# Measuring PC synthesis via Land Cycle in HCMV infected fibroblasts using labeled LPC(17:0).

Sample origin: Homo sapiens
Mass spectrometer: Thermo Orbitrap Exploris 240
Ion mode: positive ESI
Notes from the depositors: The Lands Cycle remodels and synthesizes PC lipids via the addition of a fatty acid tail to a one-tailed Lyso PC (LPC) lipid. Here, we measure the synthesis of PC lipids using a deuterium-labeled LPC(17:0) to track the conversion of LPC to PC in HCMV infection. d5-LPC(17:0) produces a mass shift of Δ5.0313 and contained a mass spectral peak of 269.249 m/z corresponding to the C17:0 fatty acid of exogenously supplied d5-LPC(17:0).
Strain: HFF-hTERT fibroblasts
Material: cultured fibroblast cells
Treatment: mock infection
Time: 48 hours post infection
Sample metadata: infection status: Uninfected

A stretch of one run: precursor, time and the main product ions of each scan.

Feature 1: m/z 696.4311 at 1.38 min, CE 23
136.131	593
171.970	549
175.908	600
202.090	999
450.080	662
534.428	595

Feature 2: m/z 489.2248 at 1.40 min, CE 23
61.013	37
65.901	45
80.948	47
114.092	72
123.900	39
179.104	44
202.089	98
221.834	44
256.819	48
489.224	999

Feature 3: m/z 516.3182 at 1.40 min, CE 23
62.943	437
81.100	384
103.862	456
114.091	999
135.077	480
176.983	430
439.972	418

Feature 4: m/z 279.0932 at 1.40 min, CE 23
80.948	65
117.080	61
154.011	65
279.093	999

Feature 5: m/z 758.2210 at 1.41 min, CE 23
149.045	143
164.063	57
167.056	114
180.887	54
221.084	126
225.044	135
228.959	70
228.972	61
239.095	209
281.051	341
295.106	124
299.041	55
299.062	999
299.082	84
341.019	115
353.002	55
355.070	472
359.028	407
415.037	456
429.089	679
450.677	65
475.006	59
503.107	560
662.783	60

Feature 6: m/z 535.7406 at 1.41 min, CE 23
86.093	711
264.770	641
299.062	999
452.316	706

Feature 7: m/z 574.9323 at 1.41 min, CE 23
101.938	724
113.964	781
120.160	999
188.010	862
302.372	766

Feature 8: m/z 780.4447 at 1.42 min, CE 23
82.945	24
196.865	111
198.862	51
228.967	47
254.824	244
256.820	213
258.818	46
312.782	127
314.779	162
316.776	36
370.740	162
372.738	302
374.734	108
426.678	34
427.768	27
428.700	313
430.696	999
432.693	563
479.550	23
486.660	134
488.655	760
490.652	479
544.617	107
546.613	600
548.610	625
602.577	38
604.571	226
606.569	326
619.436	23
662.528	53
664.525	120

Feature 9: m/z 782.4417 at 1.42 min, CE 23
82.945	62
166.910	24
180.041	24
196.866	50
198.862	101
200.860	30
202.089	46
254.823	187
256.821	255
258.818	121
297.242	23
312.783	71
314.779	178
316.775	122
370.741	113
372.737	360
374.735	261
376.733	68
428.700	175
430.696	824
432.693	999
434.691	300
486.659	58
488.655	410
490.652	807
544.617	25
546.614	274
548.611	785
550.607	430
604.572	68
606.569	310
608.566	246
664.530	73
666.526	81
780.451	24
782.447	30

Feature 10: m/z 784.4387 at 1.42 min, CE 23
82.945	54
151.916	31
196.866	76
198.863	92
200.860	38
254.825	97
256.821	215
258.818	161
268.187	27
293.289	29
300.337	28
312.784	37
314.780	117
316.777	213
318.774	35
372.738	233
374.735	345
376.730	140
428.700	39
430.697	434
432.693	999
434.691	732
436.687	128
488.654	176
490.652	557
546.614	71
548.610	406
550.608	746
552.604	218
606.571	132
608.566	260
610.564	179
645.018	28
664.528	32
666.526	81
668.522	76

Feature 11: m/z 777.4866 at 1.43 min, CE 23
117.973	182
217.010	207
254.824	433
256.821	240
317.887	225
364.438	218
376.394	190
382.062	205
428.700	692
430.698	999
486.286	208
486.659	393
488.656	696
533.002	251
544.617	237
546.615	502
555.103	209
604.572	361

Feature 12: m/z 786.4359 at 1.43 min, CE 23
82.945	55
145.844	47
162.820	44
198.863	93
212.007	55
228.964	86
254.824	71
256.821	288
258.817	233
260.815	75
314.780	151
316.776	218
318.773	100
372.739	166
374.735	263
376.733	201
378.730	64
430.697	204
432.694	842
434.690	999
436.687	436
438.688	64
490.652	501
511.275	55
548.610	188
550.607	784
552.605	715
554.603	120
561.109	53
608.566	217
610.563	406
612.559	147
668.522	121
670.513	55
736.528	46

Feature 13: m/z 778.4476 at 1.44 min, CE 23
101.060	32
196.865	53
198.862	47
207.207	33
228.959	37
228.972	37
254.824	320
256.821	141
312.782	148
314.780	111
370.741	291
372.739	211
378.289	32
425.497	31
426.676	36
428.700	811
428.734	53
430.696	999
435.024	35
486.659	417
488.655	825
544.618	354
546.614	831
602.574	85
604.571	435
604.619	31
662.533	112

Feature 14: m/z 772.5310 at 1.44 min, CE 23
178.938	604
194.958	767
202.089	999
218.870	605
221.084	641
224.896	570
228.962	888
449.888	596
542.524	628
622.140	598

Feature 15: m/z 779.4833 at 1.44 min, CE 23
82.945	120
130.138	95
131.912	97
196.865	134
228.968	223
254.824	289
256.821	230
279.349	108
296.828	118
372.739	279
374.735	143
383.971	102
416.839	105
428.700	297
430.697	999
432.695	305
477.261	149
488.655	603
490.653	316
546.614	583
548.612	632
604.571	237
606.566	280
623.420	112
662.253	107

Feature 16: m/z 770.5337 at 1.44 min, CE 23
80.948	847
83.698	684
201.562	738
202.089	999

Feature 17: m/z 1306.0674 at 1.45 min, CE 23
202.089	22
228.963	24
260.917	12
320.050	14
448.124	12
662.529	20
664.529	54
666.522	26
722.483	25
776.449	32
778.447	368
780.444	999
782.440	933
784.437	280
786.437	50
788.432	28
790.427	18
811.463	15
952.321	16
954.321	107
956.318	181
958.312	110
1012.279	16
1014.276	62
1016.273	31
1190.169	14

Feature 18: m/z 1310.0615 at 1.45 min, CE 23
152.010	14
157.856	14
225.233	15
228.962	49
499.683	15
576.192	16
664.528	26
666.525	55
668.521	36
724.487	20
778.449	65
780.443	383
782.440	960
784.437	999
786.434	457
788.430	90
956.316	82
958.313	152
960.310	150
962.306	57
1014.283	15
1016.269	49
1018.268	37
1020.265	24

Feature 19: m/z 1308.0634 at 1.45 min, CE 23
138.907	10
196.915	11
202.089	18
228.970	13
318.133	11
462.835	11
542.831	12
548.605	11
568.664	12
662.531	16
664.529	42
666.523	36
668.518	13
722.491	12
724.479	23
776.450	28
778.446	166
780.443	614
782.440	999
784.437	638
786.435	142
788.436	20
846.084	11
898.350	15
900.349	13
952.324	14
954.319	36
956.317	127
958.314	151
959.977	11
960.310	78
1014.278	24
1016.267	50
1018.265	20
1173.312	11

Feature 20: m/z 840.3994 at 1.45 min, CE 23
105.932	185
125.984	161
172.923	180
188.877	207
196.865	240
197.993	167
198.863	283
200.832	204
202.089	414
228.963	328
254.824	208
256.820	446
389.182	179
430.698	362
432.695	409
479.746	198
490.652	380
548.611	478
778.446	349
780.444	475
782.441	999
784.438	614
786.441	264
838.852	184

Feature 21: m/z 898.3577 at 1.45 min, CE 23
102.949	275
121.077	216
130.837	228
138.907	262
196.865	390
198.862	270
254.824	363
256.821	369
430.696	651
432.695	648
488.657	413
490.652	669
546.612	999
548.611	907
550.608	631
606.570	728
664.521	281
666.523	411
780.443	351
782.439	663

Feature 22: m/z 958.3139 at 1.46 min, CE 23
104.913	68
135.093	68
187.084	83
202.089	133
228.960	93
374.734	128
376.734	78
430.696	403
432.694	491
434.690	146
486.660	82
488.656	262
490.652	531
546.614	441
548.612	972
550.607	771
552.603	213
604.575	125
606.571	495
608.566	579
610.562	210
662.534	152
664.527	688
666.524	999
668.521	471
724.482	329
780.442	106
782.444	458
784.439	280

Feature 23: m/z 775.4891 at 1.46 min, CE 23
192.862	350
201.837	336
202.089	677
228.964	867
240.890	412
272.080	390
274.954	406
295.122	400
427.422	336
428.700	999
435.896	360
544.616	489
651.658	386

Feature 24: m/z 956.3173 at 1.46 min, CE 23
140.903	99
176.932	69
202.026	73
202.089	108
228.963	100
254.824	91
256.821	148
269.908	69
372.737	111
413.976	76
428.699	132
430.697	411
432.694	242
486.659	74
488.657	360
490.652	302
490.940	68
492.651	106
544.616	211
546.615	742
548.611	999
550.609	229
604.574	193
606.570	692
608.566	312
662.532	379
664.527	913
666.524	590
722.485	235
724.483	163
780.444	300
782.441	325

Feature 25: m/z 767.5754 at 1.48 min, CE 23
80.948	906
84.936	679
90.941	636
169.899	739
228.968	999
263.764	729
264.930	685
313.806	794
321.824	751
437.953	782
512.317	838
624.345	731

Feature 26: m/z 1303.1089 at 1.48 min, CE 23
195.017	41
202.089	88
228.967	84
230.176	45
313.663	47
608.694	41
664.526	58
666.526	44
767.691	39
776.449	83
778.446	461
778.881	41
780.443	999
782.440	826
784.439	480
786.434	170
788.438	63
811.047	41
855.953	56
954.321	101
956.316	229
958.315	172
1012.292	47
1212.110	46

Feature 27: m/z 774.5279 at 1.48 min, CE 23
202.089	999
272.889	535
294.241	588
295.102	547
468.095	598
540.600	663

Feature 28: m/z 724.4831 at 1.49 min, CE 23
145.912	103
164.965	107
166.215	110
198.863	107
202.089	178
228.963	359
254.823	457
256.821	999
258.818	433
314.779	138
370.742	215
372.712	117
372.738	566
374.735	647
376.733	147
430.697	445
432.694	530
434.691	179
488.655	226
490.653	327
492.653	124

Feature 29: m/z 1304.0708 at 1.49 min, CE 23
142.872	14
146.894	15
185.888	16
202.089	34
228.965	58
350.357	17
414.194	15
455.427	15
524.612	16
662.531	36
664.526	25
666.524	21
776.450	114
778.446	641
780.443	999
782.441	496
784.437	96
786.434	89
788.433	54
790.425	22
902.358	22
952.320	58
954.317	123
956.318	135
958.313	26
960.300	18
1012.280	34
1014.278	31
1171.266	17
1189.670	19
1301.741	19

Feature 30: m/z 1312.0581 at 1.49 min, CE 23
136.902	19
137.105	17
138.070	21
168.811	20
223.789	19
228.969	41
250.768	22
263.268	18
668.520	42
670.520	23
778.447	63
780.444	196
782.440	539
784.438	999
786.435	805
788.433	286
790.428	49
856.122	22
956.322	35
958.308	96
960.313	168
962.310	91
1016.264	23
1018.269	46
1020.258	36

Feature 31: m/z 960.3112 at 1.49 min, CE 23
124.137	97
202.089	174
228.958	141
228.971	199
256.821	175
267.118	95
312.703	105
330.290	99
372.739	122
430.697	222
432.695	291
434.692	372
436.689	100
490.653	329
548.611	524
550.608	999
552.605	407
606.568	277
608.564	616
610.561	456
612.555	126
618.022	109
664.529	268
666.525	918
668.521	955
670.516	304
721.683	109
726.482	247
782.445	218
784.438	322
786.434	267
808.998	110

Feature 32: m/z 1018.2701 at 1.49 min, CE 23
109.014	130
165.897	157
187.090	124
374.733	139
380.085	126
388.280	134
430.698	238
432.695	335
434.691	202
490.651	242
513.147	139
546.613	230
548.613	665
550.609	764
552.608	352
606.574	354
608.568	574
664.530	375
666.523	999
668.521	761
670.521	394
724.484	305
726.482	158
782.444	422
784.437	748
786.437	480

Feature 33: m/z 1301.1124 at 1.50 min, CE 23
228.970	205
249.280	50
342.887	56
584.091	65
619.698	61
664.527	64
701.012	62
776.442	76
778.447	696
780.443	999
782.440	715
784.441	321
786.437	123
788.431	104
900.350	70
952.321	69
954.321	222
956.320	200
958.320	134
1094.229	65
1139.161	59

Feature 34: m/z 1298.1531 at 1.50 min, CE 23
135.944	71
168.117	75
202.089	136
261.192	69
440.816	71
735.750	85
776.451	276
778.445	377
780.443	898
782.441	999
784.437	516
786.437	201
956.317	156
958.313	210
960.311	101
1016.269	118

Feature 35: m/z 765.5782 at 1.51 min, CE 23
202.089	969
215.782	667
228.967	999
353.053	715
466.857	653

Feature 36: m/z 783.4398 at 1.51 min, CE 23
82.945	319
116.852	224
202.089	379
231.265	217
256.821	377
372.736	288
374.736	237
429.199	220
430.697	448
432.695	999
434.690	733
488.655	371
490.651	474
548.612	291
550.608	466
687.419	223
707.874	215

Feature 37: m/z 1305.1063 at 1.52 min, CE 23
181.039	32
228.969	45
270.763	37
290.125	36
608.480	44
624.389	37
664.530	51
776.451	45
778.448	324
780.444	863
782.440	999
784.437	648
786.433	242
788.431	53
923.465	35
954.321	81
956.311	158
958.310	214
960.310	103
962.307	52
1014.268	45
1016.275	42
1068.424	39

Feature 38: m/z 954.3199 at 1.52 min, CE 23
154.847	101
202.089	190
254.823	118
298.844	88
312.787	102
372.738	139
428.700	182
430.698	310
432.693	195
486.657	250
488.655	368
490.652	190
544.617	340
546.613	820
548.610	404
602.565	139
604.573	473
606.568	410
660.531	158
662.531	999
664.526	847
720.488	189
722.487	261
778.445	195
780.443	427

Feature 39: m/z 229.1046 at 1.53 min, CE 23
157.084	8
229.105	999

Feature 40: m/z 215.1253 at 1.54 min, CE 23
215.071	12
215.089	42
215.125	999
